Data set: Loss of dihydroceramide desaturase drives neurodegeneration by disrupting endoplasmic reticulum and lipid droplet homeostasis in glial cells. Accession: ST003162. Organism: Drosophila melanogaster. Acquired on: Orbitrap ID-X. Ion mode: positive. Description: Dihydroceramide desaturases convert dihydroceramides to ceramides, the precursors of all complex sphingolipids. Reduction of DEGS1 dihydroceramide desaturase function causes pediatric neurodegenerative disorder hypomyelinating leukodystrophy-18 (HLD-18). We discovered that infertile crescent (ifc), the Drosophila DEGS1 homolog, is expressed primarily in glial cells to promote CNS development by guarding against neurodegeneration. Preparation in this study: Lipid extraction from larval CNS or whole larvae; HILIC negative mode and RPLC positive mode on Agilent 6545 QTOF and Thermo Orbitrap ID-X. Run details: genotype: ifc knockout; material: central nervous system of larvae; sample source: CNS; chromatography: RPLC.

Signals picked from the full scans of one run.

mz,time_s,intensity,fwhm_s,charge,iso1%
988.656,723,7.3e4,5,1,52
756.481,726,2.0e5,6,1,54
676.491,728,5.6e4,12,1,55
836.755,734,3.8e4,185,-,-
521.118,740,4.3e4,5,3,58
874.544,740,3.0e4,5,1,49
538.145,740,4.2e4,6,1,42
798.513,740,4.0e4,7,1,55
682.773,747,3.6e4,188,-,-
782.497,750,1.9e5,6,1,47
607.481,750,1.1e5,7,1,34
706.465,752,3.1e4,8,1,44
434.855,755,5.4e4,236,-,-
676.491,755,3.1e4,10,1,54
702.507,757,1.2e5,8,-,-
253.239,757,3.8e4,13,-,-
852.559,758,8.2e4,5,1,44
703.510,758,5.2e4,8,-,-
851.466,758,3.4e4,6,-,-
1005.447,758,3.3e4,6,-,-
729.224,759,1.7e5,5,1,55
547.472,759,1.2e5,6,1,39
807.502,759,1.2e5,5,1,41
829.484,759,9.8e4,6,1,48
225.207,761,5.2e4,22,-,-
676.756,765,4.0e4,219,-,-
732.481,771,2.1e5,7,1,42
702.507,771,1.5e5,9,1,47
754.463,771,3.6e4,7,1,35
939.595,781,4.9e4,5,-,-
503.377,782,1.8e5,6,1,27
590.481,782,1.2e5,5,1,39
573.488,782,9.8e4,6,1,39
548.434,782,9.3e4,5,1,37
604.497,782,7.6e4,6,1,41
955.569,782,7.6e4,5,1,54
940.598,782,3.3e4,5,1,30
961.651,782,3.2e4,5,-,-
877.481,782,3.1e4,5,1,63
855.499,783,9.8e4,6,1,42
833.517,783,8.4e4,6,1,49
878.575,783,6.2e4,6,1,62
1007.769,783,2.9e4,8,-,-
1006.766,784,5.1e4,8,-,-
660.460,784,3.0e4,6,1,36
503.887,784,9.7e4,8,1,22
504.389,786,4.5e4,9,-,-
304.888,786,5.5e4,234,-,-
740.546,789,3.9e4,6,1,51
698.499,789,3.9e4,5,1,48
728.522,790,1.8e5,11,1,42
660.791,790,5.2e4,228,-,-
736.512,790,5.5e4,6,1,41
541.806,790,4.7e4,182,-,-
456.837,790,3.9e4,187,-,-
547.472,791,3.0e4,6,-,-
760.503,792,3.2e4,7,-,-
780.478,794,4.6e4,6,1,44
751.619,796,1.4e5,7,1,48
787.596,796,4.8e4,6,1,45
376.313,797,5.4e4,7,2,40
660.460,798,3.4e4,6,1,36
573.488,799,1.1e5,7,1,41
833.517,799,1.0e5,6,1,52
1053.445,799,3.0e4,6,1,49
855.499,800,1.1e5,7,1,50
878.575,800,8.5e4,6,1,49
750.558,800,6.0e4,7,-,-
877.481,800,4.4e4,6,-,-
764.574,803,3.3e4,9,-,-
776.520,805,4.1e4,8,1,64
766.562,806,3.8e4,4,1,46
724.515,806,3.7e4,5,-,-
547.823,807,4.7e4,121,-,-
759.500,810,4.7e4,8,-,-
859.533,813,1.7e5,5,1,44
599.504,813,1.5e5,5,1,41
904.591,813,1.5e5,5,1,56
881.515,814,2.0e5,6,1,47
903.497,814,6.5e4,8,1,55
1057.478,814,4.7e4,6,1,57
1079.460,814,4.2e4,6,1,62
762.528,814,4.0e4,5,1,38
1101.442,814,3.1e4,7,1,50
621.496,814,3.0e4,5,1,38
547.403,816,3.2e4,7,1,40
574.450,816,3.1e4,10,-,-
529.392,817,4.9e4,12,1,37
616.497,817,3.8e4,11,1,37
321.878,819,4.1e4,150,-,-
642.210,820,1.5e5,5,1,58
462.845,820,1.3e5,220,-,-
327.895,820,8.8e4,122,-,-
264.899,820,6.9e4,185,-,-
224.907,820,4.9e4,225,-,-
412.873,820,4.0e4,121,-,-
670.242,820,3.7e4,5,1,70
389.865,820,3.0e4,104,-,-
754.562,823,1.1e5,5,1,43
653.441,823,3.8e4,5,1,36
1004.440,824,4.6e4,8,1,50
670.468,824,1.9e5,5,1,45
828.476,824,9.0e4,6,1,40
982.458,824,6.7e4,6,1,42
726.530,824,6.5e4,5,1,49
960.476,824,3.6e4,6,1,51
1026.422,824,3.1e4,7,1,58
829.570,824,5.6e4,7,1,50
711.494,824,4.4e4,6,-,-
780.554,829,1.7e5,6,1,44
503.887,829,5.4e4,8,2,63
1006.766,829,4.1e4,6,1,75
633.497,829,3.5e4,6,1,45
811.482,831,4.1e4,8,-,-
734.473,831,1.1e5,6,1,44
902.468,831,8.9e4,8,1,39
924.450,832,5.3e4,8,1,52
946.432,832,3.4e4,8,1,38
539.374,834,8.2e4,6,1,37
561.430,834,4.5e4,6,1,18
552.197,834,6.6e4,5,1,33
590.481,834,5.9e4,6,1,35
575.445,834,4.7e4,6,1,33
823.604,836,7.2e4,5,1,55
880.620,836,3.8e4,27,-,-
274.976,837,4.1e4,237,-,-
854.575,837,2.2e5,7,1,49
853.481,837,1.1e5,7,1,50
1007.463,837,8.8e4,6,1,40
1029.444,837,6.6e4,6,1,35
1051.426,837,5.2e4,6,-,-
847.466,837,3.6e4,6,1,41
781.581,838,3.9e4,6,1,35
696.483,840,1.9e5,6,1,40
636.460,840,1.1e5,7,1,36
780.577,840,8.1e4,5,-,-
752.546,840,5.2e4,5,1,66
737.510,840,3.9e4,5,1,52
856.582,840,3.1e4,7,-,-
612.483,844,6.4e4,6,-,-
572.437,846,8.7e4,52,-,-
753.021,846,8.3e4,3,-,-
274.274,846,7.0e4,38,-,-
810.478,846,6.4e4,5,1,43
1148.411,846,5.8e4,8,-,-
1057.424,846,5.5e4,4,1,30
892.541,846,5.3e4,4,-,-
815.494,846,5.1e4,2,-,-
512.416,846,4.6e4,63,-,-
1104.447,846,4.4e4,7,1,78
1170.392,846,4.4e4,5,1,53
804.489,846,4.1e4,57,-,-
1142.397,846,4.0e4,4,-,-
888.494,846,4.0e4,2,1,32
1117.787,846,3.9e4,3,-,-
251.223,846,3.6e4,13,-,-
226.180,846,3.1e4,22,-,-
950.465,846,2.1e5,6,1,59
837.497,846,1.9e5,7,1,54
1460.068,846,1.6e5,3,1,108
972.447,846,1.4e5,6,1,32
788.591,846,1.3e5,5,1,52
820.507,846,1.3e5,6,1,43
774.575,846,9.9e4,5,1,54
817.643,846,9.4e4,5,1,44
768.494,846,8.3e4,5,1,43
944.450,846,6.1e4,7,1,41
731.580,846,6.1e4,6,-,-
851.493,846,5.3e4,4,2,78
339.345,846,4.3e4,44,-,-
1051.408,846,3.7e4,2,-,-
882.477,846,3.4e4,7,-,-
968.672,846,3.3e4,2,1,47
859.475,846,3.1e4,3,2,56
384.746,846,3.0e4,3,-,-
906.502,847,8.4e4,6,1,58
831.658,847,6.6e4,7,1,52
1126.429,847,6.1e4,6,1,60
741.528,847,4.7e4,5,2,75
731.572,847,4.1e4,8,-,-
814.490,847,7.1e4,7,-,-
966.432,847,6.5e4,7,1,42
700.427,847,4.3e4,39,-,-
862.985,847,3.5e4,3,-,-
779.554,848,3.3e4,7,-,-
760.463,849,3.6e4,22,-,-
730.569,849,1.3e5,2,-,-
253.239,849,1.2e5,17,-,-
930.490,849,5.4e4,8,-,-
226.191,849,4.5e4,9,-,-
641.385,849,3.6e4,5,1,66
515.366,849,3.1e4,27,-,-
651.486,849,3.1e4,5,-,-
581.406,849,3.1e4,8,-,-
881.503,849,3.0e4,13,-,-
705.553,850,1.8e5,5,1,21
756.478,850,9.9e4,7,1,49
677.522,850,5.9e4,5,-,-
279.093,850,4.6e4,276,-,-
570.458,850,4.2e4,102,-,-
778.460,850,3.2e4,6,1,37
661.482,850,1.8e5,5,1,43
647.466,850,1.2e5,5,-,-
676.518,851,1.6e5,5,-,-
879.497,851,1.5e5,12,-,-
626.414,851,1.1e5,6,-,-
1033.478,851,9.3e4,12,1,50
873.482,851,6.3e4,12,-,-
484.384,851,5.1e4,126,-,-
1099.424,851,3.5e4,13,-,-
1056.464,851,3.4e4,12,-,-
1231.424,851,2.9e4,12,-,-
752.623,851,8.3e4,6,-,-
605.424,851,4.0e4,5,-,-
751.619,852,1.5e5,8,-,-
738.507,852,1.4e5,7,1,45
880.500,852,6.7e4,13,-,-
730.576,853,6.9e4,4,-,-
612.164,855,9.0e4,5,1,46
817.259,856,9.9e4,5,1,59
706.439,856,9.1e4,5,1,42
521.457,856,9.0e4,5,1,24
860.421,856,5.8e4,7,1,52
208.181,856,4.4e4,25,-,-
763.596,856,3.3e4,4,1,42
617.467,856,3.0e4,35,-,-
225.207,857,2.1e5,24,1,14
882.403,857,5.8e4,5,1,39
1077.442,857,5.0e4,12,-,-
707.533,857,4.8e4,4,1,26
749.580,857,4.7e4,5,1,25
922.638,857,4.4e4,12,-,-
781.188,857,3.7e4,5,1,48
838.439,857,3.4e4,6,1,83
490.338,857,3.2e4,6,-,-
904.385,857,3.0e4,6,1,48
636.450,857,3.4e4,5,1,55
494.566,857,3.3e4,13,-,-
1055.460,858,7.2e4,12,-,-
540.447,858,3.8e4,22,-,-
964.474,858,3.5e4,13,1,48
570.463,860,6.9e4,6,-,-
502.316,860,4.1e4,24,-,-
833.458,861,1.4e5,6,1,44
855.440,861,7.8e4,7,-,-
764.454,861,4.3e4,6,1,41
692.523,861,3.8e4,7,-,-
736.633,861,3.6e4,6,-,-
679.476,862,1.8e5,6,1,46
958.458,862,1.2e5,7,-,-
806.573,862,8.7e4,8,1,30
811.476,862,5.9e4,6,1,43
1396.020,862,5.2e4,4,1,41
877.422,862,5.2e4,6,1,36
719.465,862,3.9e4,6,1,37
1270.017,862,3.6e4,4,1,72
899.404,862,3.5e4,7,-,-
741.447,862,3.1e4,6,-,-
820.443,862,3.0e4,8,-,-
936.476,863,9.9e4,6,-,-
495.497,863,8.7e4,6,-,-
805.479,863,8.7e4,8,1,37
798.461,863,7.5e4,8,1,36
959.461,863,6.7e4,7,1,29
1002.422,863,5.3e4,8,1,68
1395.016,863,5.0e4,5,-,-
659.501,863,4.2e4,6,-,-
722.617,863,3.8e4,7,-,-
826.458,863,3.8e4,7,1,72
861.632,863,3.7e4,8,-,-
856.443,863,3.7e4,6,-,-
461.273,863,3.4e4,31,-,-
1134.422,863,2.9e4,7,-,-
847.617,864,5.1e4,6,1,45
812.625,864,4.0e4,6,1,56
937.479,864,3.9e4,7,-,-
889.454,864,3.5e4,8,-,-
804.476,864,1.9e5,8,-,-
805.570,864,1.7e5,7,-,-
530.348,864,1.0e5,33,-,-
980.440,864,8.7e4,8,1,55
744.453,864,3.6e4,52,-,-
710.491,864,3.4e4,13,-,-
996.406,864,3.0e4,7,1,52
468.390,865,4.8e4,58,1,27
722.505,865,3.7e4,9,-,-
448.291,866,7.9e4,69,-,-
549.488,866,7.1e4,6,1,41
743.484,866,4.5e4,5,-,-
836.594,867,4.9e4,31,-,-
472.436,867,3.6e4,23,-,-
766.556,867,3.5e4,9,1,48
954.499,867,1.2e5,6,1,55
738.528,867,1.2e5,6,1,43
863.513,867,8.0e4,5,-,-
846.523,867,4.2e4,7,1,53
976.481,868,7.3e4,5,1,60
998.463,868,4.2e4,6,1,42
742.583,868,3.7e4,5,1,59
932.517,868,3.2e4,4,-,-
864.518,869,3.7e4,7,-,-
814.607,870,8.2e4,5,1,43
431.384,870,7.3e4,38,-,-
906.516,870,6.0e4,6,1,40
756.594,870,5.8e4,7,1,38
531.351,870,3.6e4,29,-,-
794.510,870,3.1e4,6,-,-
547.472,870,1.8e5,7,-,-
691.500,870,1.4e5,6,-,-
460.269,870,1.0e5,32,-,-
712.479,870,8.9e4,6,-,-
930.400,870,8.4e4,7,-,-
1375.974,870,8.1e4,4,-,-
512.504,870,5.9e4,24,-,-
800.591,870,5.7e4,5,1,54
1081.476,870,5.6e4,7,1,59
688.519,870,5.2e4,5,1,35
1444.036,870,4.9e4,5,1,102
369.306,870,4.7e4,7,2,51
756.586,870,4.5e4,6,1,49
760.566,870,4.3e4,6,-,-
899.498,870,3.9e4,5,1,50
1084.382,870,3.9e4,7,-,-
257.074,870,3.6e4,90,-,-
1060.497,870,3.6e4,3,-,-
726.446,870,3.5e4,6,-,-
980.593,870,3.4e4,11,-,-
1187.784,870,3.1e4,7,-,-
818.436,870,3.1e4,7,-,-
1103.458,870,3.1e4,7,1,61
948.653,870,3.1e4,5,-,-
864.455,871,1.1e5,7,-,-
905.512,871,1.0e5,6,-,-
909.422,871,5.4e4,7,1,26
776.599,871,4.6e4,6,1,34
962.669,871,3.0e4,5,1,54
1376.977,871,7.7e4,4,1,54
772.443,871,4.1e4,7,-,-
931.404,871,3.5e4,6,-,-
1106.364,871,3.4e4,7,-,-
886.437,872,1.8e5,6,1,52
908.419,872,1.3e5,7,-,-
775.596,872,1.1e5,7,-,-
789.611,872,1.0e5,7,1,57
548.476,872,7.7e4,6,1,16
1059.494,872,6.5e4,6,-,-
865.458,872,5.6e4,6,-,-
817.433,872,5.5e4,7,-,-
885.537,872,4.7e4,7,-,-
952.382,872,4.4e4,8,-,-
924.385,872,4.3e4,6,-,-
1062.400,872,4.1e4,7,1,53
800.442,872,3.8e4,7,-,-
794.425,872,3.4e4,7,-,-
748.429,872,3.1e4,6,1,37
645.978,873,4.9e4,7,-,-
1186.780,873,4.1e4,7,-,-
902.404,873,3.9e4,7,-,-
493.353,873,3.1e4,15,-,-
425.363,873,3.0e4,7,-,-
470.420,874,7.8e4,12,-,-
1289.944,874,4.0e4,6,-,-
645.476,875,5.7e4,9,1,58
452.395,875,3.8e4,31,-,-
504.445,875,1.1e5,5,-,-
546.491,877,2.1e5,4,1,36
719.542,877,1.5e5,9,1,24
560.507,877,1.4e5,4,1,35
792.568,877,7.2e4,12,1,48
440.358,877,4.6e4,64,-,-
432.280,877,3.6e4,5,-,-
505.448,877,3.5e4,4,-,-
559.393,877,3.3e4,2,-,-
573.440,877,3.0e4,25,-,-
616.463,877,7.9e4,85,-,-
496.421,877,5.6e4,8,-,-
808.570,877,4.2e4,3,-,-
1228.815,877,3.7e4,2,-,-
678.479,877,3.6e4,2,-,-
675.570,877,3.6e4,3,-,-
526.431,878,5.9e4,45,-,-
804.489,878,5.7e4,2,-,-
388.254,878,3.6e4,2,-,-
360.363,878,3.3e4,23,-,-
424.363,878,3.3e4,11,-,-
576.492,878,1.5e5,3,-,-
769.499,878,4.4e4,3,-,-
876.531,878,4.2e4,2,-,-
989.786,878,3.2e4,2,-,-
755.607,879,5.4e4,3,-,-
466.410,879,3.0e4,6,-,-
949.281,879,6.1e4,2,-,-
764.544,880,2.0e5,6,-,-
641.492,880,1.6e5,1,-,-
562.450,880,2.0e5,5,1,47
1218.891,880,1.9e5,4,1,61
773.317,880,1.4e5,8,-,-
1226.806,880,1.2e5,6,-,-
1102.766,880,8.7e4,2,-,-
1066.815,880,7.8e4,3,-,-
